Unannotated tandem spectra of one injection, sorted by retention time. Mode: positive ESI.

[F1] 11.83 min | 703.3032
strong (>30%): 226.9516 430.9149 158.9635
medium (5-30%): 591.3858 362.9274 701.3932 498.9055 592.3905 479.2623 301.2090 566.8794 431.9083 500.9100 701.4846 699.9987 701.5219 567.9354 219.0987 694.5934 699.5021 275.8562 394.3885 461.2485 205.1166 294.9458 401.9488 308.2610 331.1798 161.0936 406.2614 569.3011 700.4771 447.9011 543.0504 699.4434 313.1719

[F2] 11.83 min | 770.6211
strong (>30%): 226.9525 158.9635 362.9292 634.8715 498.9001 430.9128 566.8843
medium (5-30%): 702.8649 703.5052 600.2910 246.1333 523.5975 227.9544 159.9791 251.1255 311.9370 566.9219 477.2978 657.4619 766.4597 766.5242 252.1136 377.1681 431.9200 229.0837 674.8787 704.5438 310.1436 463.3111 651.8610 197.9776 294.9426 433.1367 431.1180 684.4454 135.0045

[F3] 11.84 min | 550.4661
strong (>30%): 483.3545 508.5466 548.6036 481.2604 482.2735 298.3183 548.4412
medium (5-30%): 425.1434 548.4000 268.3001 297.3361 485.2914 333.2073 482.5292 547.5457 282.3092 310.1681 507.4135 464.2239 158.9638 447.2317 155.1407 202.0840 337.1530 195.0624 464.5198 548.5165 422.1533 519.3395 227.0551 271.0812 311.2976 486.3661 362.0642 519.8521

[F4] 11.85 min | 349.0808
strong (>30%): 347.1651 205.1935 347.2162 347.2504 347.1281
medium (5-30%): 281.0931 283.0952 218.1692

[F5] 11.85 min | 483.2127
strong (>30%): 481.2592 447.3809
medium (5-30%): 441.2950 442.2976 481.5440 105.0749 448.3854 438.4599 195.9973 480.5225 474.3068 272.3046 205.1935 287.1408 430.9196 413.2710 191.1766 175.0294 345.2064 231.0849 319.1339 481.5873 259.0905 305.1348 422.2227 481.4458 444.7101 451.3019 271.1467 272.1635 449.3944 481.3850 291.2220

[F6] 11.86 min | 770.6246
strong (>30%): 226.9522 498.9061
medium (5-30%): 430.9163 634.8743 362.9286 158.9633 566.8879 294.9361 265.9617 469.9255 767.5943 635.8739 768.4863 431.9199 532.4595 337.1201 631.4108 313.1331 337.1456 724.8098 728.9626 227.9584 616.3058 766.5167 395.1673 734.5233 702.8555 385.3442 507.1759 519.0220 318.2103 358.2046 363.9333 394.9774 502.4855 513.9612

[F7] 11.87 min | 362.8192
strong (>30%): 226.9517 158.9634
medium (5-30%): 361.1457 159.9656 297.0378 361.2663 361.1052 238.2580 156.9880 360.1207 298.2463
weak (<5%): 301.1229 295.9344 228.9541 361.2382 305.1594 360.2457 90.9816 226.8873 274.2326 163.1079 360.3625 324.2704

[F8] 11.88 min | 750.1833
strong (>30%): 709.3788 711.3802 710.3837
medium (5-30%): 712.3776 747.8500 746.8495 713.3881 693.3473 694.3477 362.9217 226.9521 711.4555 748.4631 654.3464
weak (<5%): 747.5126 695.3527 633.4683 305.1663 526.2971 447.9137 523.2063 534.2891 747.5712 524.8251 631.4263 243.9497 297.1750 619.4523 253.8895 367.1868 323.0066 623.2968 748.0693 158.9614 164.0802 372.2990

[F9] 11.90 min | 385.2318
strong (>30%): 109.0651 385.2351 123.0798 97.0642 383.2392 367.3363 341.2038 251.0127 163.1134 316.9523 138.1585 110.0686 317.0019 215.0474 327.1227 99.0703 173.1368 163.1439 269.2274 109.1011 111.9189 139.8313 313.3207 372.2384 158.1048 213.1024 229.1988 297.3359 240.1853 301.1305 343.1364 187.1514 227.1757 230.2605 241.1949 252.9144

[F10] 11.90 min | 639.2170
strong (>30%): 311.2982 331.1917 197.9726 553.3046 637.4745 569.3118 283.2634 636.3177 349.1933 631.4128 554.3091 226.9515 635.7406 300.9832 103.9989 439.2350 507.8050 526.2891 498.8927 421.1574 145.0216 240.2470 333.9440 419.2483 247.2060 353.1728 429.2165 537.4182
medium (5-30%): 155.0619 253.1581 333.2773 148.0048 313.1809 399.1820 433.0344 460.1566

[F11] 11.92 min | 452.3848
strong (>30%): 450.2838 243.3039 413.2593 408.3293 410.3468 449.4742 385.2347 450.4746 149.0208 228.9535 386.2079 403.1915 229.9493 190.8995 430.9163 255.2774 214.9596 425.3493 226.9565 331.2673 407.3258 426.3448 226.2510

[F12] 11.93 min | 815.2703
strong (>30%): 494.5687 150.1247 226.9505 270.9834 150.1525 430.9188 265.9638 304.9720 433.3473 362.9427 813.4785 440.1777 311.1297 709.3787 751.7323 812.4038 244.9394 399.3566 460.8095 481.2282 190.1194 339.1957 400.2758 507.3781 609.7981 763.6133 811.5872 528.9261 337.0988 656.0300 158.9652 812.6931 577.3510 756.7056 401.9429 508.2620

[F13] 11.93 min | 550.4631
strong (>30%): 508.5482 226.9546 548.3463 547.5926 481.2601 284.2990 547.3047 243.9425 463.2820 150.1330 251.2048 149.0985 383.1946 191.1443 200.0892 254.2546 265.9627 520.3296 414.2672 450.4958 492.5527 547.8524 173.0764 489.4131 283.3335 298.3429 518.3387 519.2996 237.2212 270.3188 315.9501 134.0999 547.5218 548.4760

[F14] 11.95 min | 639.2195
strong (>30%): 569.3139 226.9515 311.2921 243.1301 520.5745 635.5207 227.9517 499.8935 283.2660 637.5310 553.2943 165.0223 535.3481 160.9650 170.9622 158.9677 333.9565 147.0619 129.9884 464.7650 257.2556 300.9776 122.0994 220.1105 284.2669 364.9673 637.4332 588.3865 188.0615 216.9141 559.4647 130.1609 470.9504 235.1720 268.9499 362.9254

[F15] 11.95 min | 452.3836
strong (>30%): 227.2474 450.2507 195.0682 251.1543 293.1989 242.8416 369.2377 123.1209 210.1118 183.0602 226.2516 415.2722 228.2324 330.0333 347.0804 449.2040 231.1670 382.3029 409.3393 149.0231 200.9712 371.1751 408.3306 129.9929 227.9679 413.2649

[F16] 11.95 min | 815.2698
strong (>30%): 226.9529 150.1264 294.9395 362.9267
medium (5-30%): 301.1871 812.7779 789.1913 539.2736 129.0576 566.8885 431.9330 523.6028 100.1188 195.0599 270.9731 406.9602 525.8411 514.4359 499.0885 677.0838 522.6077 494.5688 151.1305 296.1025 363.6797 583.8721 395.1482 685.4152 745.5302 307.1862 311.9304 381.8400 628.3902 122.0916 235.1262 391.3400

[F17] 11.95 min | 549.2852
strong (>30%): 547.4688 282.3227 508.5379 481.2666 295.1410 482.2598 485.2834 375.2040 243.1766 259.1166 337.1754 450.2633 271.3175 323.1214 380.9967 298.0556 162.9404 274.2592 426.2197 503.2299 265.9612 298.3222 320.2339 549.2784 465.5204 504.2634 222.1494 226.2884 242.2837 254.2799 413.2672 352.9030 150.1330 298.0198 546.7675

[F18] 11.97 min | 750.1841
strong (>30%): 709.3792 711.3793 710.3835
medium (5-30%): 712.3821
weak (<5%): 693.3489 695.3515 694.3504 713.3840

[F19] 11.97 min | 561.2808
strong (>30%): 558.5603 559.4708 559.5599 561.2767 559.5076 184.8874 135.0855 447.2193 491.3956 386.1800
medium (5-30%): 259.9178 526.3153 158.9589 325.0700 491.2986 289.9705 559.2689 247.2086 354.9029 509.8329 522.2327 558.4684 162.0650 559.4010 493.1132 515.3115 553.5397 258.1083 279.1582 444.8909 529.3247 558.3248 559.1912

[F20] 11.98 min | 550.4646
strong (>30%): 481.2602 503.2368 548.3786 158.9715 150.1304 188.0668 373.2134 270.3152 415.2029 485.4408 273.1823 469.3233 226.2508 483.0279 492.5388 155.0714 306.9767 362.9245 469.9832 128.9535 129.9883 186.0853 243.9466 279.1183 508.5306
medium (5-30%): 237.2455 415.3164 417.2328 494.5650 320.3298

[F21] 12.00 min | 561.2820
strong (>30%): 558.5562 559.4687 559.5612 97.0659 558.3284 559.5143 529.8375 319.1483
medium (5-30%): 411.2706 496.2643 424.2822 219.1547 255.9355 376.1485 377.1758 216.9332 349.2894 479.2475 502.7757 304.2781 359.2148 475.4171 515.3293 173.1232 521.7778 559.3024 237.1718 257.0733 309.2369 130.1584 158.9628 458.2827 496.1978 221.9179 226.9532 253.0593

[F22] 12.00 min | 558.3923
strong (>30%): 412.3812 488.8973 555.2756 556.6011 226.9511 216.9255 354.8942 447.9559 555.3988 309.2395 417.1391 212.1008 264.9435 399.2327 447.1728 521.4505 270.9764 300.7465 473.2198 523.2744 449.1908 555.8455 556.8264 347.1208 449.8490 556.3663 352.8929 352.9474 391.1427 516.5000 303.1428

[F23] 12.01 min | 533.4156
strong (>30%): 226.9494 530.5254 531.4081 473.3670 284.2928 265.9626 531.5357 129.9892 285.3094 284.3299 156.9854
medium (5-30%): 531.4775 257.2425 232.9735 258.1753 301.1020 464.1468 491.4219 188.8973 329.2560 401.9291 518.5870 531.5784 254.2954 434.7618 530.3220 159.0818 464.2540 530.6016 332.9858 383.1667

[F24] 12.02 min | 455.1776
strong (>30%): 452.5159 453.5174
medium (5-30%): 453.2879 453.2015 200.1651 205.9870 452.3051 352.2939 453.3723 202.1380 387.1761 389.1778 198.0563 300.9677 407.2252 419.2436 265.9684 357.1664 386.1920 453.2560 229.2587 310.3438 141.1236 242.2867 410.4119 413.2659 452.3962 324.3351 257.2683 371.1651

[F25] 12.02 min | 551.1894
strong (>30%): 508.5421 481.2599 549.4456 548.6175 465.2370 482.2589 254.2830 548.3491 222.1346 548.5736 255.2856 497.9776 262.1075 171.0663 283.3166 199.0461 482.1714 509.5640 158.9670 209.0400 389.4448 443.7838 464.5333 548.4203 549.3245 265.9657 298.3565 362.9361 491.3607 494.5552 130.0043 155.1831 173.0789 199.0967 353.1348 516.5504

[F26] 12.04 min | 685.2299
strong (>30%): 683.4315
medium (5-30%): 226.9556 158.9672 362.9250 429.0882 430.9097 265.9642 683.6166 281.0531 605.9171 494.5686 682.6234
weak (<5%): 321.2355 227.9529 130.1586 639.3074 343.1433 529.3151 549.0128 575.3062 638.5227 645.4709 656.9069 150.1298 571.2609 223.0848 231.1126 481.2238 620.4926 336.9307 395.9161 683.2236 326.0039 477.2899 682.4426

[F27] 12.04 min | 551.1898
strong (>30%): 481.2633 549.4467 506.5661 508.5389
medium (5-30%): 464.5203 548.5746 243.9420 282.3161 520.6038 519.8439 142.0614 156.0744 312.1449 518.8371 540.8693 129.9907 483.5534 485.3668 227.2564 504.3573 548.3383 502.5222 510.4177 265.0378 171.0612 254.2818 268.2940 549.3711 161.0155 252.8887 466.2421 549.3285 155.0667 505.2918 548.4620 243.1270

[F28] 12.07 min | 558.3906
strong (>30%): 226.9485 555.3619 556.4129 556.5270 352.8952 158.9652 196.1087 129.9892 166.0923 255.2386 288.9680 513.3472 282.3188 377.1327 556.3190 223.2181 262.9066 300.3012 515.3380 516.2871 551.3782 554.8897 127.1114 163.1103 266.9810 522.3140 549.8932 391.1542 346.0202 371.2204 403.1546 487.1385 517.1828 358.0840

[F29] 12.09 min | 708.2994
strong (>30%): 663.4511 495.2649 551.3280 664.4560 496.2663
medium (5-30%): 439.2023 665.4539 552.3285 607.3911 226.9528 440.2076 608.3903
weak (<5%): 289.0957 705.4202 430.9105 704.4244 497.2695 383.1425 609.3873 362.9260 553.3253 345.1666 363.1684 687.4742 706.4880 401.9364

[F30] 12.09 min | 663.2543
strong (>30%): 495.2641 439.2025 383.1426 607.3923 608.3943
medium (5-30%): 226.9540 440.2070 496.2672 497.2636 661.5053 551.3255 362.9243 311.2921 660.5536 404.9232 285.2357 661.3564 546.9114 164.9251 243.1734 659.8782 253.8864 525.3344 227.9525 280.9099 552.3349 388.8558 162.9403 205.0797 290.9406 364.1692 477.4026 265.9553 328.0766 340.1600 521.3964

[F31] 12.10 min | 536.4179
strong (>30%): 534.5818 265.9653 533.5725 129.9884 284.2944 469.3260 534.3810 533.4188 333.9455 226.9524 458.9698 126.1017 190.0945 158.9665 481.2744 328.0117 228.2413 331.9375 449.2207 56.0485 534.3307 199.0910 283.3165 336.9250 355.3633 328.8556 533.3699 256.2510
medium (5-30%): 171.0662 471.2180 533.3329

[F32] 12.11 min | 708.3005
strong (>30%): 495.2666 663.4539 551.3286 664.4556 496.2704
medium (5-30%): 439.2021 607.3898 552.3308 608.3896 665.4567 440.2101 497.2737
weak (<5%): 609.4056

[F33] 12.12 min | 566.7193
strong (>30%): 362.9260 226.9516 430.9136 510.5620 158.9645
medium (5-30%): 294.9426 564.6180 563.4578 243.1799 361.1606 527.2845 564.4733 282.3162 295.9384 107.9752 564.5819 465.2975 325.0598 564.8109 177.1185 160.9828 303.0638 155.0296 221.9658 258.2846 382.8598 455.2093 457.3177 511.5357 162.9456 437.2476 525.3343 564.3666 492.5391 70.0392 129.9885

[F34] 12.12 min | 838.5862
strong (>30%): 173.0792 226.9499
medium (5-30%): 174.0828 566.8870 430.9152 702.8638 362.9237 291.1480 634.8721 165.1273 80.0194 772.4940 158.9665 360.9337 179.1557 294.9464 703.8762 771.4880 243.9423 686.4330 770.8531
weak (<5%): 175.1209 264.9862 359.1590 685.4363 176.1436 177.1373 180.1559 194.0857 449.1749 651.8879 510.3506 136.1077 180.1034 227.9554 300.9680

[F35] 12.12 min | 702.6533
strong (>30%): 430.9146 226.9518 663.4524 495.2653 158.9657 362.9274 498.9019
medium (5-30%): 566.8931 551.3284 685.4323 345.1688 289.1007 431.9041 499.9028 439.1976 401.9339 271.0851 523.2299 303.1954 495.3171 359.2307 396.2094 663.2420 259.0944 403.1877 699.9567 268.2974 301.2132 562.5005 700.3498 237.0283 569.3175 197.0216 376.9448 292.0111 568.4727

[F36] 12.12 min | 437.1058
strong (>30%): 435.2878 435.2442 434.2845 371.1591 374.2720 289.0500 399.3329 434.2046 143.0880 158.9692 365.1159 111.1182 411.7801 115.0734 372.1729 254.8675 435.3397 256.9367 435.2101

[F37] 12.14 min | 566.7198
strong (>30%): 226.9523 362.9264 158.9634 430.9137 294.9395
medium (5-30%): 563.4497 363.9301 168.0012 563.6195 285.3099 305.1667 219.1227 564.3473 451.1972 507.5849 165.1272 292.9606 502.4732 508.5493 529.3106 282.3429 481.2676 495.5517 121.0604 193.0502 265.9542 310.3334 275.1136 538.5763 158.0246 254.2819 289.1751 401.9498 437.0228 564.4067 378.4491

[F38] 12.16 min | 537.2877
strong (>30%): 309.2468 284.2929 535.3237 535.2605 266.9666 535.4684 226.9527 265.9613 534.5733 534.3386 535.5869 158.9606 520.5900 466.2308 107.0861 184.8882 535.6373 291.0233 362.9299 533.5635 336.9162 534.8549
medium (5-30%): 213.1813 254.2840 235.1301 400.2413 492.5278 497.3446 527.3729 268.3047 424.2105 503.2647 322.3003 450.5057 467.2325 408.7743

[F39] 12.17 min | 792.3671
strong (>30%): 130.1595 136.1134
medium (5-30%): 685.4370 710.3862 463.2727 226.9533 711.3823 727.4669 709.3734 131.1624 464.2758 634.8643 265.9564 158.0274 383.2504 128.1486 131.0871 712.3783 108.0810 401.9375 243.9521 419.2941 242.9417 251.1584 790.5771 184.8936 57.9189 121.9360 616.2646 124.0880 134.0958 362.9274 403.0250 451.9133 561.4832 636.4045

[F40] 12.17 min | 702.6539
strong (>30%): 226.9520 430.9133 362.9240 495.2669 663.4570 607.3915 158.9640
medium (5-30%): 566.8948 498.8998 439.2016 551.3271 336.9209 699.4008 227.9601 648.6064 698.9868 362.9641 370.2033 411.3493 197.9702 291.8930 345.1717 430.3024 199.1508 228.9613 259.1688 551.0215 363.1916 552.3601 227.9868 346.1612 191.1476 461.2511 321.2758 401.9590 669.9798

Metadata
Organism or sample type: Cyanobacteria
Instrument: maXis
Study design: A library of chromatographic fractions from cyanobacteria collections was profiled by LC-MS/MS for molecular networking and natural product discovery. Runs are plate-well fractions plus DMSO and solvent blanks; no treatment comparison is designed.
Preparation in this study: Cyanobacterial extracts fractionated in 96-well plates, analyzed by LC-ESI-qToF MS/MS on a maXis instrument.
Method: LC-ESI-qToF MS/MS, maXis
Title: Cyanobacteria
